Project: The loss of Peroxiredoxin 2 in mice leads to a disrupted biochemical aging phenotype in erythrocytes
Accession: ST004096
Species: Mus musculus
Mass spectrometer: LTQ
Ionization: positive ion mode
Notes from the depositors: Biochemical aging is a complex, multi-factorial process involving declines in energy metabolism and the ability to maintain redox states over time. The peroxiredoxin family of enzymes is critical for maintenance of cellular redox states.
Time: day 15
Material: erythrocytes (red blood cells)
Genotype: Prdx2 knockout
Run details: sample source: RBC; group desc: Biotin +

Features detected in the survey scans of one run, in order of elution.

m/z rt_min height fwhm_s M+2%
436.0 4.64 9.4e3 3 -
604.4 4.64 7.9e3 3 -
494.2 4.64 7.6e3 3 -
175.0 4.65 5.2e4 88 -
628.9 4.65 1.9e4 2 -
352.1 4.65 1.5e4 4 -
623.7 4.65 1.4e4 2 -
357.2 4.65 1.4e4 2 -
619.3 4.65 1.3e4 2 -
624.7 4.65 1.0e4 3 -
631.8 4.65 9.8e3 2 -
639.0 4.65 5.4e4 2 -
634.3 4.65 1.0e4 3 -
625.8 4.65 1.0e4 2 -
512.1 4.65 8.7e3 10 -
507.0 4.65 8.5e3 2 -
650.1 4.66 5.0e4 2 -
229.1 4.66 2.2e4 8 -
635.2 4.66 1.1e4 3 -
641.4 4.66 9.2e3 3 -
462.2 4.66 7.1e3 10 -
645.6 4.67 2.2e4 3 -
524.7 4.67 1.3e4 4 -
653.5 4.67 1.2e4 4 -
647.7 4.67 8.6e3 3 -
379.2 4.67 7.2e3 8 -
661.1 4.67 4.8e4 2 -
241.1 4.67 4.2e4 3 -
258.0 4.67 2.9e4 7 -
532.4 4.67 2.4e4 2 -
263.1 4.67 1.5e4 3 -
668.1 4.67 1.5e4 3 -
306.2 4.67 1.4e4 2 -
538.2 4.67 1.4e4 3 -
648.3 4.67 1.3e4 3 -
658.3 4.67 8.9e3 1 -
467.7 4.67 7.1e3 8 -
245.1 4.68 5.6e4 3 -
281.9 4.68 3.6e4 3 -
240.1 4.68 3.4e4 6 -
242.1 4.68 2.6e4 3 -
672.0 4.68 2.4e4 2 -
542.3 4.68 2.1e4 4 -
682.8 4.68 1.7e4 4 -
533.3 4.68 1.5e4 2 -
663.8 4.68 1.3e4 3 -
375.3 4.68 9.7e3 2 -
400.2 4.68 8.3e3 9 -
541.4 4.69 2.5e4 4 -
673.0 4.69 2.3e4 2 -
685.0 4.69 9.9e3 2 -
678.4 4.69 9.5e3 2 -
675.6 4.69 9.2e3 3 -
504.2 4.69 8.8e3 3 -
677.1 4.69 7.8e3 3 -
481.9 4.69 7.3e3 4 -
694.2 4.70 6.0e4 2 -
690.1 4.70 1.8e4 3 -
684.3 4.70 1.6e4 2 -
695.5 4.70 1.5e4 3 -
552.2 4.70 1.3e4 3 -
546.8 4.70 1.1e4 3 -
341.4 4.70 7.1e3 4 -
700.8 4.71 3.2e4 1 -
411.6 4.71 2.9e4 4 -
550.3 4.71 2.3e4 3 -
564.3 4.71 2.0e4 2 -
131.2 4.71 1.9e4 60 -
696.2 4.71 1.7e4 3 -
555.5 4.71 1.7e4 2 -
404.3 4.71 1.5e4 3 -
393.3 4.71 1.4e4 3 -
697.2 4.71 1.3e4 2 -
386.4 4.71 9.8e3 4 -
435.3 4.71 8.4e3 4 -
568.6 4.71 5.2e4 3 -
129.1 4.71 5.1e4 95 -
315.2 4.71 4.2e4 2 -
554.1 4.71 2.3e4 3 -
343.3 4.71 2.2e4 3 -
259.1 4.71 1.6e4 17 -
692.1 4.71 1.4e4 3 -
344.1 4.71 1.3e4 12 -
250.1 4.71 1.3e4 31 -
698.8 4.71 1.3e4 3 -
340.2 4.71 1.2e4 11 -
461.4 4.71 1.1e4 2 -
813.3 4.71 8.6e3 2 -
365.1 4.71 8.4e3 7 -
342.3 4.71 8.1e3 5 -
464.3 4.71 8.0e3 6 -
364.4 4.71 7.4e3 2 -
716.2 4.72 6.5e4 2 -
577.7 4.72 4.9e4 2 -
705.2 4.72 4.0e4 4 -
711.8 4.72 3.2e4 2 -
707.4 4.72 2.1e4 2 -
718.6 4.72 1.7e4 2 -
703.1 4.72 1.7e4 3 -
570.3 4.72 1.5e4 2 -
311.1 4.72 1.3e4 9 -
574.0 4.72 1.3e4 2 -
423.1 4.72 1.2e4 6 -
416.2 4.72 7.8e3 3 -
347.2 4.72 7.8e3 7 -
433.3 4.72 7.1e3 6 -
578.4 4.73 3.8e4 2 -
445.3 4.73 3.5e4 3 -
581.9 4.73 3.4e4 2 -
548.2 4.73 3.2e4 6 -
722.8 4.73 3.1e4 2 -
729.3 4.73 2.9e4 2 -
582.7 4.73 2.9e4 2 -
733.7 4.73 2.7e4 2 -
583.8 4.73 2.0e4 2 -
222.1 4.73 1.9e4 3 -
439.5 4.73 9.0e3 2 -
349.2 4.73 8.2e3 13 -
348.0 4.73 7.6e3 8 -
590.6 4.73 5.0e4 2 -
584.9 4.73 1.5e4 3 -
729.7 4.73 1.1e4 3 -
599.4 4.74 6.6e4 2 -
744.7 4.74 5.4e4 1 -
593.5 4.74 4.3e4 1 -
592.4 4.74 3.6e4 2 -
589.3 4.74 3.3e4 2 -
580.1 4.74 2.5e4 3 -
740.8 4.74 1.5e4 2 -
390.4 4.74 1.4e4 3 -
735.6 4.74 1.0e4 2 -
360.3 4.74 9.3e3 7 -
608.3 4.75 7.0e4 2 -
489.3 4.75 4.9e4 2 -
601.6 4.75 3.4e4 3 -
610.6 4.75 3.1e4 3 -
598.0 4.75 2.5e4 2 -
756.5 4.75 1.7e4 2 -
743.0 4.75 1.4e4 2 -
758.4 4.75 1.3e4 3 -
617.2 4.75 6.6e4 2 -
762.4 4.75 3.9e4 2 -
607.0 4.75 3.2e4 2 -
410.8 4.75 2.9e4 7 -
610.1 4.75 2.1e4 3 -
513.2 4.75 1.7e4 2 -
375.3 4.75 7.5e3 4 -
503.0 4.75 7.3e3 1 -
527.5 4.76 6.7e4 2 -
619.0 4.76 5.0e4 2 -
620.1 4.76 3.6e4 4 -
615.7 4.76 2.9e4 2 -
769.5 4.76 1.1e4 3 -
142.2 4.76 8.8e3 7 -
494.3 4.76 7.9e3 2 -
476.3 4.76 7.4e3 5 -
520.4 4.77 3.8e4 2 -
533.4 4.77 3.8e4 4 -
784.3 4.77 2.6e4 3 -
778.4 4.77 2.4e4 2 -
524.7 4.77 2.4e4 3 -
532.2 4.77 2.4e4 3 -
410.3 4.77 1.8e4 3 -
780.1 4.77 1.7e4 2 -
336.9 4.77 1.5e4 2 -
790.2 4.77 1.4e4 2 -
522.7 4.77 9.2e3 3 -
364.1 4.77 8.7e3 6 -
370.3 4.77 8.2e3 4 -
453.2 4.77 7.5e3 16 -
307.2 4.77 6.2e4 2 -
799.7 4.77 6.0e4 2 -
640.8 4.77 5.8e4 2 -
636.7 4.77 5.0e4 2 -
633.4 4.77 4.4e4 2 -
637.4 4.77 4.2e4 2 -
230.0 4.77 3.3e4 2 -
624.3 4.77 3.0e4 5 -
784.7 4.77 2.2e4 4 -
791.5 4.77 2.2e4 2 -
265.2 4.77 1.8e4 2 -
811.1 4.78 6.5e4 2 -
546.8 4.78 6.2e4 2 -
654.0 4.78 5.7e4 2 -
810.3 4.78 3.8e4 3 -
798.3 4.78 2.4e4 2 -
193.1 4.78 2.4e4 4 -
260.2 4.78 2.3e4 2 -
540.3 4.78 1.9e4 2 -
787.2 4.78 1.3e4 2 -
358.1 4.78 1.3e4 4 -
428.2 4.78 9.5e3 4 -
483.1 4.78 8.1e3 4 -
350.2 4.78 7.4e3 4 -
651.0 4.79 6.3e4 2 -
642.0 4.79 6.0e4 2 -
821.8 4.79 3.7e4 2 -
539.6 4.79 3.3e4 3 -
545.3 4.79 2.9e4 2 -
412.7 4.79 1.6e4 4 -
319.2 4.79 1.5e4 4 -
813.8 4.79 1.4e4 2 -
561.4 4.79 7.1e4 1 -
663.1 4.79 6.3e4 2 -
828.6 4.79 6.1e4 2 -
567.5 4.79 2.4e4 2 -
836.1 4.79 1.1e4 2 -
437.1 4.79 8.8e3 1 -
439.2 4.79 8.8e3 7 -
374.2 4.79 7.5e3 3 -
560.4 4.80 3.9e4 2 -
255.2 4.80 3.3e4 2 -
856.0 4.80 3.0e4 2 -
824.4 4.80 3.0e4 2 -
835.6 4.80 2.6e4 3 -
266.2 4.80 2.4e4 2 -
553.2 4.80 2.1e4 2 -
844.7 4.80 1.9e4 3 -
834.5 4.80 1.7e4 2 -
222.5 4.80 1.7e4 2 -
415.4 4.80 1.1e4 4 -
861.5 4.81 7.1e4 2 -
577.5 4.81 5.8e4 2 -
366.1 4.81 1.1e4 4 -
384.4 4.81 1.1e4 9 -
866.0 4.81 7.1e4 2 -
883.8 4.81 5.4e4 1 -
873.4 4.81 4.2e4 3 -
582.5 4.81 3.9e4 2 -
524.4 4.81 2.0e4 4 -
362.2 4.81 8.7e3 7 -
723.6 4.82 5.4e4 2 -
888.4 4.82 2.8e4 2 -
917.6 4.82 2.2e4 2 -
447.4 4.82 2.2e4 5 -
521.9 4.82 2.1e4 2 -
896.4 4.82 1.8e4 2 -
376.3 4.82 9.6e3 5 -
611.0 4.83 7.0e4 2 -
733.8 4.83 6.0e4 2 -
905.7 4.83 5.3e4 2 -
300.2 4.83 4.1e4 2 -
519.3 4.83 4.0e4 2 -
746.4 4.83 3.9e4 2 -
729.7 4.83 3.6e4 2 -
998.0 4.83 3.3e4 3 -
585.3 4.83 2.2e4 7 -
402.7 4.83 1.0e4 4 -
367.4 4.83 9.5e3 8 -
544.4 4.83 7.0e4 3 -
747.9 4.83 5.8e4 2 -
752.1 4.83 5.3e4 2 -
536.6 4.83 5.0e4 2 -
604.2 4.83 4.5e4 3 -
922.0 4.83 2.6e4 3 -
531.9 4.83 2.1e4 2 -
949.2 4.83 2.1e4 2 -
535.3 4.83 1.6e4 4 -
898.9 4.83 1.4e4 2 -
310.2 4.83 9.7e3 4 -
958.3 4.84 7.1e4 2 -
756.4 4.84 6.2e4 4 -
635.4 4.84 5.7e4 3 -
764.2 4.84 5.3e4 2 -
543.6 4.84 5.0e4 3 -
552.9 4.84 3.9e4 2 -
759.1 4.84 3.6e4 2 -
282.3 4.84 3.4e4 2 -
765.5 4.84 2.5e4 3 -
965.6 4.84 1.9e4 2 -
658.3 4.85 6.2e4 3 -
789.7 4.85 5.9e4 2 -
760.0 4.85 4.7e4 2 -
758.1 4.85 4.4e4 2 -
634.2 4.85 4.3e4 4 -
970.3 4.85 4.3e4 1 -
981.4 4.85 3.1e4 2 -
540.9 4.85 1.3e4 4 -
436.8 4.85 1.1e4 6 -
945.6 4.85 8.1e3 2 -
414.4 4.85 7.1e3 6 -
793.0 4.85 6.8e4 2 -
807.2 4.85 6.6e4 3 -
565.6 4.85 5.3e4 2 -
571.5 4.85 4.5e4 3 -
663.1 4.85 4.4e4 2 -
657.9 4.85 4.3e4 3 -
670.7 4.85 4.2e4 2 -
564.5 4.85 3.9e4 2 -
679.5 4.85 3.2e4 3 -
799.8 4.85 3.1e4 2 -
582.7 4.85 2.6e4 3 -
783.6 4.85 2.6e4 3 -
810.3 4.85 2.5e4 2 -
570.5 4.85 2.1e4 1 -
552.1 4.85 1.9e4 7 -
595.0 4.85 1.7e4 4 -
678.8 4.86 7.1e4 2 -
686.2 4.86 5.8e4 2 -
811.0 4.86 5.4e4 2 -
701.1 4.86 4.6e4 3 -
658.7 4.86 3.7e4 4 -
837.3 4.86 3.5e4 3 -
692.5 4.86 2.7e4 2 -
813.2 4.86 2.7e4 4 -
846.1 4.86 2.0e4 3 -
817.2 4.86 1.5e4 2 -
303.4 4.86 1.2e4 5 -
128.2 4.86 9.7e3 9 -
625.5 4.87 6.8e4 2 -
842.4 4.87 6.7e4 2 -
858.4 4.87 5.7e4 2 -
833.6 4.87 5.4e4 4 -
705.3 4.87 5.2e4 2 -
580.2 4.87 4.9e4 4 -
586.3 4.87 4.9e4 2 -
624.4 4.87 4.7e4 3 -
715.3 4.87 3.7e4 2 -
708.3 4.87 3.3e4 2 -
723.1 4.87 3.3e4 2 -
455.3 4.87 2.1e4 3 -
461.3 4.87 1.8e4 2 -
506.2 4.87 1.7e4 3 -
869.4 4.87 1.6e4 4 -
328.4 4.87 1.4e4 5 -
830.5 4.87 1.3e4 3 -
480.1 4.87 9.8e3 3 -
394.5 4.87 7.1e4 10 -
740.5 4.87 4.9e4 2 -
720.0 4.87 4.3e4 2 -
259.5 4.87 1.8e4 4 -
894.1 4.87 1.3e4 4 -
700.1 4.87 1.3e4 4 -
501.4 4.87 1.0e4 2 -
644.3 4.88 4.8e4 4 -
656.2 4.88 4.2e4 2 -
937.3 4.88 3.7e4 5 -
453.7 4.88 3.6e4 4 -
786.1 4.88 2.5e4 4 -
919.4 4.88 1.7e4 3 -
142.2 4.88 9.1e3 13 -
558.5 4.88 8.9e3 5 -
222.2 4.89 1.7e4 19 -
771.0 4.89 1.6e4 2 -
408.4 4.89 7.4e3 5 -
534.5 4.89 8.5e3 3 -
423.3 4.90 2.6e4 3 -
476.2 4.90 9.6e3 7 -
451.3 4.90 8.8e3 3 -
456.1 4.90 7.9e3 3 -
409.2 4.91 4.2e4 5 -
972.1 4.91 1.0e4 2 -
218.1 4.91 6.5e4 3 -
284.1 4.91 2.8e4 3 -
250.0 4.91 2.3e4 5 -
252.1 4.91 1.7e4 3 -
883.5 4.91 1.5e4 2 -
921.1 4.91 1.2e4 4 -
488.2 4.91 1.1e4 5 -
305.3 4.92 3.4e4 2 -
208.2 4.92 3.0e4 18 -
263.0 4.92 1.6e4 4 -
526.2 4.92 1.3e4 13 -
659.0 4.92 1.1e4 3 -
814.2 4.92 8.4e3 3 -
619.2 4.92 8.0e3 3 -
262.0 4.93 4.0e4 3 -
868.7 4.93 2.6e4 3 -
811.4 4.93 1.5e4 3 -
662.7 4.93 9.7e3 3 -
641.1 4.93 9.5e3 5 -
730.1 4.93 7.7e3 6 -
503.3 4.93 4.3e4 4 -
332.0 4.93 4.0e4 2 -
882.2 4.93 3.5e4 6 -
806.0 4.93 2.1e4 1 -
347.2 4.93 2.1e4 2 -
334.1 4.93 2.0e4 2 -
457.3 4.93 1.0e4 3 -
525.0 4.93 1.0e4 3 -
713.7 4.93 9.8e3 3 -
686.9 4.93 9.6e3 3 -
695.4 4.93 9.3e3 4 -
586.2 4.94 6.6e4 2 -
402.9 4.94 6.0e4 3 -
404.0 4.94 5.7e4 2 -
547.4 4.94 5.4e4 3 -
591.4 4.94 5.1e4 2 -
408.3 4.94 2.0e4 3 -
339.2 4.94 1.9e4 3 -
244.2 4.95 5.2e4 4 -
402.1 4.95 3.8e4 2 -
357.2 4.95 3.3e4 2 -
630.2 4.95 2.6e4 3 -
635.5 4.95 2.4e4 2 -
473.5 4.95 2.2e4 4 -
572.2 4.95 1.1e4 4 -
956.3 4.95 9.8e3 3 -
446.4 4.95 8.1e3 2 -
346.2 4.96 3.7e4 3 -
